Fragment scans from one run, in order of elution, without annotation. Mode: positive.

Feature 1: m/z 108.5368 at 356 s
+++ [above 30% of base peak]: 98.5086

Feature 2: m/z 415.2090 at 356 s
+++ [above 30% of base peak]: 80.9454,116.9979,133.0663,220.9339,233.0752,281.1451,319.2809,335.1345,377.2225 | ++ [5-30%]: 223.0249,226.9669,326.8524,359.1733,391.2070

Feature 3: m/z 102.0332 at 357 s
+++ [above 30% of base peak]: 79.0183,88.0229,97.0278,100.0319 | ++ [5-30%]: 81.0170,91.0267

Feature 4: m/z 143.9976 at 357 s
+++ [above 30% of base peak]: 88.0227,111.0371,121.9652,122.0223,125.9848,143.9958 | ++ [5-30%]: 102.9720

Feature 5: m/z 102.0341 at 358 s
+++ [above 30% of base peak]: 88.0222,88.0470,90.5291,99.5311

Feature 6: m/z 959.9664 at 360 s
+++ [above 30% of base peak]: 267.1614,959.9727 | ++ [5-30%]: 140.0695,354.2101,482.6800,506.8078,510.8526,690.7144,725.1294,800.4857,816.9593,862.9605,867.6387,941.0238

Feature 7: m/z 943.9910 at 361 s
+++ [above 30% of base peak]: 244.9188,300.9011,332.0737,488.8533,542.7749,613.8535,660.6825,662.2879,751.2756,811.9835,857.9744,903.0325,913.8956,943.9913

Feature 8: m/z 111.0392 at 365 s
+++ [above 30% of base peak]: 74.9733,79.0172,88.0239,90.0316,97.0246,99.0145,100.0398 | ++ [5-30%]: 105.0154

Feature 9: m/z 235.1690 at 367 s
+++ [above 30% of base peak]: 139.0386,151.0134,165.1647,173.0829,179.1080,190.9038,219.2001,235.1710 | ++ [5-30%]: 107.0523,192.9446,194.9823

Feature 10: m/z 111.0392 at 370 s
+++ [above 30% of base peak]: 79.0164,87.0035,88.0237,99.0131 | ++ [5-30%]: 99.9881

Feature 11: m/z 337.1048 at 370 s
+++ [above 30% of base peak]: 337.1070 | ++ [5-30%]: 80.9436,151.0157,170.9655,180.1842,280.8827,281.0260,297.2362,310.9073

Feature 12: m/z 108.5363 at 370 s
+++ [above 30% of base peak]: 96.0090,98.0160 | ++ [5-30%]: 89.9580,90.0051

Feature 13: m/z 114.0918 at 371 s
+++ [above 30% of base peak]: 114.0906 | ++ [5-30%]: 114.1110 | + [below 5%]: 114.2172

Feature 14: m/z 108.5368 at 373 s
+++ [above 30% of base peak]: 86.0089,96.0091,98.0122,98.5101

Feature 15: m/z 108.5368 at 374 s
+++ [above 30% of base peak]: 96.0071,98.0171,98.8543,100.0398,101.9678

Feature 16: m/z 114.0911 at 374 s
+++ [above 30% of base peak]: 114.0917 | ++ [5-30%]: 111.9657

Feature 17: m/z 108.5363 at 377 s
+++ [above 30% of base peak]: 87.0035,98.5099 | ++ [5-30%]: 89.2842,97.3068,98.0140

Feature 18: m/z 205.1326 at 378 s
+++ [above 30% of base peak]: 84.9557,97.0639,141.0004,145.9580,163.1119,187.0696,188.1288,189.0106

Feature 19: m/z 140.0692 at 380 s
+++ [above 30% of base peak]: 84.9662,93.0711,140.0711

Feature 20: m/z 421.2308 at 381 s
+++ [above 30% of base peak]: 421.2349 | ++ [5-30%]: 146.9757,158.9671,221.0538,254.0340,277.1739,321.1470,322.1330,354.0645,356.9807,381.1949,401.1629,408.9688,419.1878

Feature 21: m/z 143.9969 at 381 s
+++ [above 30% of base peak]: 81.0708,84.9589,122.0180,125.0739 | ++ [5-30%]: 103.9507,125.9848

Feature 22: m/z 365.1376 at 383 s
+++ [above 30% of base peak]: 105.0298,113.0581,179.0895,279.0870,348.1976,365.1389 | ++ [5-30%]: 225.9024,247.8774,303.9265,308.0751,323.0008

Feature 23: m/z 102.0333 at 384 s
+++ [above 30% of base peak]: 88.0231,97.0293 | ++ [5-30%]: 79.0203,88.0582,89.0422,97.0698

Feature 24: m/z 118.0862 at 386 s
+++ [above 30% of base peak]: 107.0236,107.5198,118.0866 | ++ [5-30%]: 112.6907

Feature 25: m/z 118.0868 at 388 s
+++ [above 30% of base peak]: 89.3614,113.9667,118.0866 | ++ [5-30%]: 82.0150

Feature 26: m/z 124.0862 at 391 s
+++ [above 30% of base peak]: 82.0222,88.0246,109.0373,124.0859 | ++ [5-30%]: 87.0018

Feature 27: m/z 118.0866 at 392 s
+++ [above 30% of base peak]: 116.9701,117.6526,118.0863,118.2529,118.4929

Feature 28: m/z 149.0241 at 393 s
+++ [above 30% of base peak]: 149.0255 | ++ [5-30%]: 93.0692,102.0562,112.9650,116.9669,120.0017,121.0277,122.0311

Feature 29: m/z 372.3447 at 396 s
+++ [above 30% of base peak]: 107.9674,125.0270,191.1097,244.1168,283.2645,352.9764,372.3495 | ++ [5-30%]: 246.8109,247.0921,283.3001,284.2659,284.3048,311.9212

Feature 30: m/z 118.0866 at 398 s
+++ [above 30% of base peak]: 118.0875 | ++ [5-30%]: 77.0182,93.2975,112.5681

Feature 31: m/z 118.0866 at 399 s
+++ [above 30% of base peak]: 118.0854 | ++ [5-30%]: 82.0167,84.7633

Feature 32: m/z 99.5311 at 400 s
+++ [above 30% of base peak]: 79.0182,88.0245,97.0109,97.0283,98.0297

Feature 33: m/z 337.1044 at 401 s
+++ [above 30% of base peak]: 237.1476,337.1000 | ++ [5-30%]: 176.0691,187.1483,205.8043,205.8699,207.0096,301.0665,316.1308

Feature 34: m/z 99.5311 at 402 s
+++ [above 30% of base peak]: 81.5224,90.5236,96.0130,97.0286,99.5331

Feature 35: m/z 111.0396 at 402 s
+++ [above 30% of base peak]: 87.0022,88.0229,96.0071,97.0286,98.0298,99.0120,100.0120,101.0325,104.9502,105.0175

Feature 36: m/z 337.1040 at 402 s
+++ [above 30% of base peak]: 337.1023 | ++ [5-30%]: 123.0433,213.9893,218.0418,239.0096,273.1933,281.1395,320.9137,321.2343 | + [below 5%]: 304.0162

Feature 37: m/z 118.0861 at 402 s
+++ [above 30% of base peak]: 118.0855 | ++ [5-30%]: 77.6616 | + [below 5%]: 100.9506

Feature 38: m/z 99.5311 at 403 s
+++ [above 30% of base peak]: 88.0220,90.5266,97.0315,99.5301 | ++ [5-30%]: 87.5031

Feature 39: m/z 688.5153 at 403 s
+++ [above 30% of base peak]: 221.1350,314.8036,540.9957,688.5225 | ++ [5-30%]: 133.0863,134.0881,137.0578,177.1167,208.9219,218.9558,294.9992,332.8242,388.8439,415.2480

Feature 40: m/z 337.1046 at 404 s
+++ [above 30% of base peak]: 245.9716,337.1042 | ++ [5-30%]: 184.0933,210.8920,234.9761,295.1631,295.8671,317.1995 | + [below 5%]: 335.3968

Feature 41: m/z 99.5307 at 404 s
+++ [above 30% of base peak]: 88.0224,88.5288,99.5313

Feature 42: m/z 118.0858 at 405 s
+++ [above 30% of base peak]: 118.0873 | ++ [5-30%]: 86.6663,106.8013

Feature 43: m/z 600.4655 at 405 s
+++ [above 30% of base peak]: 133.0835,177.1152,415.2561,416.2491,600.4655 | ++ [5-30%]: 81.8745,89.0589,213.2192,288.9288,293.1852,308.8740,321.2731,345.2355,418.3116

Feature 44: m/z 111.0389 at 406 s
+++ [above 30% of base peak]: 79.0205,87.0007,88.0219,92.9425,95.9875,99.0164,111.0356 | ++ [5-30%]: 90.0069,90.8652,97.0304,101.0123,102.0379

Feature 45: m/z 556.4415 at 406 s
+++ [above 30% of base peak]: 202.8149,223.0960,234.0625,328.2156,350.8615,371.2266,539.4063,550.9982,556.4473 | ++ [5-30%]: 133.0885,135.1004,372.2311,512.0613,527.1097

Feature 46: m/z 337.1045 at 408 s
+++ [above 30% of base peak]: 151.0939,299.0762,337.1009 | ++ [5-30%]: 151.1257,184.8411,211.0449,246.1337,265.1829,266.1226,302.0851,320.0986,335.2292

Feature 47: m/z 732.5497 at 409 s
+++ [above 30% of base peak]: 732.5515 | ++ [5-30%]: 89.0597,123.0456,133.0887,169.1976,334.8947,398.8925,489.3506,541.7662,544.7827,570.6917,648.9322,715.5421,724.2040

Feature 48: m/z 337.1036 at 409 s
+++ [above 30% of base peak]: 151.1054,152.1147,152.9495,253.9389,294.9242,325.1478,335.1749,337.1021 | ++ [5-30%]: 221.9518,234.9275,293.8941,307.2415,318.2379

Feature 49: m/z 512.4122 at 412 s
+++ [above 30% of base peak]: 131.0758,133.0896,177.1158,221.1432,340.8654,400.7965,407.3340,408.7314,495.3990,497.3893 | ++ [5-30%]: 301.2772,352.2225,433.1311,496.3937

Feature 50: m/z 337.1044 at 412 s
+++ [above 30% of base peak]: 89.0590,111.1175,125.0316,181.9901,234.8451,270.0089,304.8730,319.2812,337.1054 | ++ [5-30%]: 208.8875,212.9148,272.8386,335.1893

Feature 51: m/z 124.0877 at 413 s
+++ [above 30% of base peak]: 100.0278,109.0380,124.0871 | ++ [5-30%]: 91.0283

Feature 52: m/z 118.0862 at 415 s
+++ [above 30% of base peak]: 118.0873 | ++ [5-30%]: 82.5487,114.3404

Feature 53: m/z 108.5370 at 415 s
+++ [above 30% of base peak]: 98.5137 | ++ [5-30%]: 98.5482,98.6528

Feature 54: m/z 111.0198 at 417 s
+++ [above 30% of base peak]: 79.0190,87.0054,88.0221,89.0046,89.9429,96.0101,99.0142,100.0111,100.0359 | ++ [5-30%]: 88.0936,97.0266,109.0713

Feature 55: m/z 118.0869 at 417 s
+++ [above 30% of base peak]: 118.0859 | ++ [5-30%]: 100.0219,113.9624

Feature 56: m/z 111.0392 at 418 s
+++ [above 30% of base peak]: 79.0147,87.0026,88.0208,96.0110,97.0271,99.0137,109.0214,109.0380 | ++ [5-30%]: 100.0517,100.1094

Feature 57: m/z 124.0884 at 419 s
+++ [above 30% of base peak]: 124.0897 | ++ [5-30%]: 90.5283,91.0321,105.6111

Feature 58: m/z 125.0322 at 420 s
+++ [above 30% of base peak]: 88.9332,99.0202,105.9708,107.0644,107.9528,113.0367

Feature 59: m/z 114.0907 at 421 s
+++ [above 30% of base peak]: 92.5385,114.0904 | ++ [5-30%]: 94.0420

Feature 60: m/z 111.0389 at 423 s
+++ [above 30% of base peak]: 78.0001,79.0164,87.0041,88.0227,91.0227,96.0058,97.0275,99.0120,100.0318 | ++ [5-30%]: 80.9848,87.8810,100.1153,109.0172

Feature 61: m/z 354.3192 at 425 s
+++ [above 30% of base peak]: 131.0895,138.9026,141.1114,183.1371,202.1025,221.9991,248.9990,273.0423,295.0949,331.3077,332.3039,339.2196,352.2338,354.3225

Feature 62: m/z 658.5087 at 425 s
+++ [above 30% of base peak]: 459.2825,658.5120 | ++ [5-30%]: 133.0845,177.1212,216.9309,284.1745,303.9194,319.2743,323.2008,348.8878,513.0121,514.1879,589.7544,641.4833

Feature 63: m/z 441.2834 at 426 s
+++ [above 30% of base peak]: 441.2798 | ++ [5-30%]: 107.9675,109.1025,215.0698,243.9370,291.9888,300.8842,303.1471,305.0781,306.8968,315.1495,321.9725,338.2318,438.3767

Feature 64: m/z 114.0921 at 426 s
+++ [above 30% of base peak]: 114.0909 | ++ [5-30%]: 82.2997,91.6060,111.5119

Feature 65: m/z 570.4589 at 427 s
+++ [above 30% of base peak]: 89.0647,371.2274,372.2366,546.1804,553.4432,570.4625 | ++ [5-30%]: 102.0723,133.0913,134.0951,177.1167,372.1245,397.8531,490.0678,565.9905

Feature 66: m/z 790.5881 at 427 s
+++ [above 30% of base peak]: 89.0722,105.0726,184.2122,213.1006,264.8143,447.4932,533.7129,719.7761,775.5811,788.3278,790.5940 | ++ [5-30%]: 441.2868,599.9556,687.5057

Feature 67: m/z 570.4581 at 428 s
+++ [above 30% of base peak]: 133.0815,133.1047,165.1340,177.1128,295.0128,371.2298,372.2366,374.7173,378.8926,462.1615,547.1606,553.4336,553.5264,570.4618

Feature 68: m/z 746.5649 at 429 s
+++ [above 30% of base peak]: 89.0628,102.9821,117.0991,118.0843,133.0886,163.9126,262.9314,353.2306,427.8515,644.1501,746.5677 | ++ [5-30%]: 177.1194,529.0749,729.5311

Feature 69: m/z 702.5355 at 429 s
+++ [above 30% of base peak]: 133.0847,177.1525,685.5050,702.5308 | ++ [5-30%]: 80.9490,89.0571,227.2397,233.1027,295.9013,309.1993,386.8237,579.1378,694.9792,695.9071

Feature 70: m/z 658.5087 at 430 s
+++ [above 30% of base peak]: 133.0822,658.5032 | ++ [5-30%]: 87.0424,89.0588,183.2068,210.9611,262.8700,372.0357,438.8256,455.7431,459.2894,575.6931,630.5040,641.4819

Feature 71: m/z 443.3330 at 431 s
+++ [above 30% of base peak]: 443.3279 | ++ [5-30%]: 80.9507,192.9388,234.8144,248.8889,274.9077,314.8914,340.9018,341.9009,347.9706,366.9344,396.0780,418.9584,441.5116

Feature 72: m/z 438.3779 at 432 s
+++ [above 30% of base peak]: 133.0861,221.1348,239.1517,240.1587,283.1093,312.8557,312.8909,397.2103,419.8499,422.3629,436.2849 | ++ [5-30%]: 175.9610,304.3072,343.2291

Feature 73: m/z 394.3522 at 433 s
+++ [above 30% of base peak]: 159.1199,195.1227,196.1247,217.9655,287.1376,311.1213,329.1784,347.8522,351.8569,355.2134,392.0216 | ++ [5-30%]: 270.2735,335.2111,353.2678

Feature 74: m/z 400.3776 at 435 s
+++ [above 30% of base peak]: 80.9491,311.2943,312.2965,400.3816 | ++ [5-30%]: 109.1004,187.0643,207.2044,222.9184,225.1232,266.7719,303.1921,310.8972,311.3326,344.2101

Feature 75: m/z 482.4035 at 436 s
+++ [above 30% of base peak]: 133.0871,283.1744,465.3780,482.4099 | ++ [5-30%]: 89.0609,177.1148,184.2093,210.0757,233.0906,272.2741,295.2007,299.0626,337.1076,467.3773

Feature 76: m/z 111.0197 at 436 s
+++ [above 30% of base peak]: 92.5024,96.0110,98.5114,99.0066,99.5096 | ++ [5-30%]: 90.6154,99.5295

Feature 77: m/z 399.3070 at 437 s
+++ [above 30% of base peak]: 399.3065 | ++ [5-30%]: 143.0163,250.8310,250.9003,262.9249,282.0768,311.2867,335.7135,337.0990,382.3947,382.8264,395.1055 | + [below 5%]: 164.0525,397.2264

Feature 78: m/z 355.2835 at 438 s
+++ [above 30% of base peak]: 355.2833 | ++ [5-30%]: 77.0025,89.0402,99.0619,101.0384,153.0969,158.9595,167.1120,205.2515,213.0133,294.1222,297.8467,308.8602,331.2975

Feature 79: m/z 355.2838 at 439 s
+++ [above 30% of base peak]: 355.2825 | ++ [5-30%]: 77.0427,90.9772,95.0861,120.9858,159.0071,211.2443,217.8306,264.3064,280.1404,295.1904,297.3050,319.0290,332.3065

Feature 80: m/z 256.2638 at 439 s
+++ [above 30% of base peak]: 256.2654 | ++ [5-30%]: 82.9430,88.0749,97.1050,100.0736,102.0947,109.1086,133.9615,143.0425,194.1753,219.8892,223.0102,231.1219 | + [below 5%]: 245.9966

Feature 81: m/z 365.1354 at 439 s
+++ [above 30% of base peak]: 112.1046,127.0065,197.0725,256.1516,331.1579,365.1311 | ++ [5-30%]: 184.0394,303.0326,331.1905

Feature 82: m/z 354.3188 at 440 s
+++ [above 30% of base peak]: 101.0464,140.0671,161.9713,249.8968,288.9190,305.9117,310.9495,314.2217,321.3162,331.3098,332.3067,349.3183,352.2485,354.3238

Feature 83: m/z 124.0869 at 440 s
+++ [above 30% of base peak]: 123.0898,124.0862 | ++ [5-30%]: 124.0111,124.2148

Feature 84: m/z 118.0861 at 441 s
+++ [above 30% of base peak]: 118.0879 | ++ [5-30%]: 110.5482,115.6878 | + [below 5%]: 81.3896

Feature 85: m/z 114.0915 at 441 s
+++ [above 30% of base peak]: 114.0904 | ++ [5-30%]: 101.0544,104.1027

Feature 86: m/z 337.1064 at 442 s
+++ [above 30% of base peak]: 337.1066 | ++ [5-30%]: 82.0257,206.0868,226.2159,252.9448,271.8640,286.7300,291.0414,300.8010,335.1818

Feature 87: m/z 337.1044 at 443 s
+++ [above 30% of base peak]: 200.9508,337.1019 | ++ [5-30%]: 111.1153,118.9802,168.0306,170.1166,180.8252,252.8784,268.8633,299.0692,300.0911,319.2862,321.3195,335.1854

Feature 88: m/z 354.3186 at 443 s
+++ [above 30% of base peak]: 93.0346,99.0619,111.1195,145.1016,167.1453,221.9751,295.1082,313.2180,313.2919,331.3105,332.3054,338.3443,341.1918,354.3200

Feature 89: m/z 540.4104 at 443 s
+++ [above 30% of base peak]: 133.0839,179.1370,210.8860,221.8744,244.1726,266.1386,283.2665,337.1171,365.8157,409.9094,413.3781,507.5192,538.5912,540.4085

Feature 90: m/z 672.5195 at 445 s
+++ [above 30% of base peak]: 133.0887,459.2740,672.5180 | ++ [5-30%]: 140.0764,177.1073,178.1167,184.9032,218.1443,304.8171,408.2126,589.3285,655.4955,655.5414,669.5154

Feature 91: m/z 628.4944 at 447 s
+++ [above 30% of base peak]: 628.4989 | ++ [5-30%]: 132.0745,283.1763,327.2083,353.2155,354.9512,356.9089,369.3528,375.0597,385.8038,397.2303,415.2566,591.6187,611.4720

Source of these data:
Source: Homo sapiens
Acquired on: maXis
Study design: Skin swabs from a single volunteer were collected at psoriasis lesions and at nearby healthy skin to compare skin metabolites. The design is a pilot observational comparison of lesional versus healthy skin, with blanks and empty swabs.
Clinical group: healthy
Extract: ethanol-water (1:1)
Method: C18 reverse phase, ESI positive, maXis
Material: skin swab
Title: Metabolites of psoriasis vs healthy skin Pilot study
